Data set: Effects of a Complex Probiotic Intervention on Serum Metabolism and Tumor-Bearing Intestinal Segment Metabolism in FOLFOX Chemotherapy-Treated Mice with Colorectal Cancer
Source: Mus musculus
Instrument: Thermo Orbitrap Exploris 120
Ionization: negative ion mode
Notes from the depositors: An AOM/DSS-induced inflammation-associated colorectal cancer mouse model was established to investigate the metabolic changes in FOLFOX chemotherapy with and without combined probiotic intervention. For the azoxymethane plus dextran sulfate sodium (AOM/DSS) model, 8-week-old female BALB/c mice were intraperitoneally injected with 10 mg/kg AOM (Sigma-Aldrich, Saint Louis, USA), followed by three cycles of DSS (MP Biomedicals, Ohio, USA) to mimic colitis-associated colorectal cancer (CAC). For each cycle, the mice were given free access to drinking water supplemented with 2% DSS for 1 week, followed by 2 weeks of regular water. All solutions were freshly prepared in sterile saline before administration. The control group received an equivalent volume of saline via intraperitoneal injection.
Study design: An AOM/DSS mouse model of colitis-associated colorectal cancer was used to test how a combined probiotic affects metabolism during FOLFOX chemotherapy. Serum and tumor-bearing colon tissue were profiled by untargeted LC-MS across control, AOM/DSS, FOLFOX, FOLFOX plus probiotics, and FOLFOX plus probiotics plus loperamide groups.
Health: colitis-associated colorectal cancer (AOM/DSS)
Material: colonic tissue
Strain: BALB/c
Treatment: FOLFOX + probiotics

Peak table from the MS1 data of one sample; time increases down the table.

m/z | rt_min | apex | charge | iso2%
146.959 | 0.10 | 8.1e4 | - | -
666.057 | 0.19 | 4.2e5 | - | -
489.275 | 0.21 | 7.1e5 | - | -
230.996 | 0.22 | 5.7e5 | - | -
381.230 | 0.22 | 5.5e5 | - | -
563.280 | 0.22 | 5.0e5 | - | -
473.281 | 0.22 | 4.7e5 | - | -
378.154 | 0.22 | 1.8e5 | - | -
338.040 | 0.22 | 1.0e5 | - | -
481.298 | 0.23 | 5.2e5 | - | -
183.004 | 0.23 | 1.2e5 | - | -
173.986 | 0.24 | 2.9e5 | - | -
250.144 | 0.24 | 2.8e5 | - | -
166.040 | 0.26 | 5.9e5 | - | -
209.154 | 0.26 | 5.2e5 | - | -
821.184 | 0.26 | 4.5e5 | 1 | -
246.991 | 0.26 | 4.4e5 | - | -
521.079 | 0.26 | 2.2e5 | - | -
373.043 | 0.27 | 4.8e5 | - | -
257.138 | 0.27 | 4.8e5 | - | -
299.025 | 0.27 | 3.6e5 | - | -
111.031 | 0.27 | 1.8e5 | - | -
215.001 | 0.28 | 6.0e5 | - | -
84.951 | 0.28 | 5.9e5 | - | -
856.492 | 0.31 | 4.9e5 | - | -
219.040 | 0.31 | 4.6e5 | - | -
858.511 | 0.31 | 3.9e5 | - | -
874.479 | 0.31 | 3.3e5 | - | -
254.052 | 0.32 | 7.2e5 | - | -
248.079 | 0.32 | 6.9e5 | - | -
293.247 | 0.32 | 6.3e5 | - | -
279.028 | 0.32 | 5.4e5 | - | -
390.224 | 0.32 | 4.4e5 | - | -
356.169 | 0.32 | 4.0e5 | - | -
345.280 | 0.32 | 3.5e5 | - | -
112.015 | 0.32 | 3.5e5 | - | -
366.224 | 0.33 | 6.3e5 | - | -
317.248 | 0.33 | 5.7e5 | - | -
425.208 | 0.33 | 5.4e5 | - | -
258.022 | 0.33 | 4.7e5 | - | -
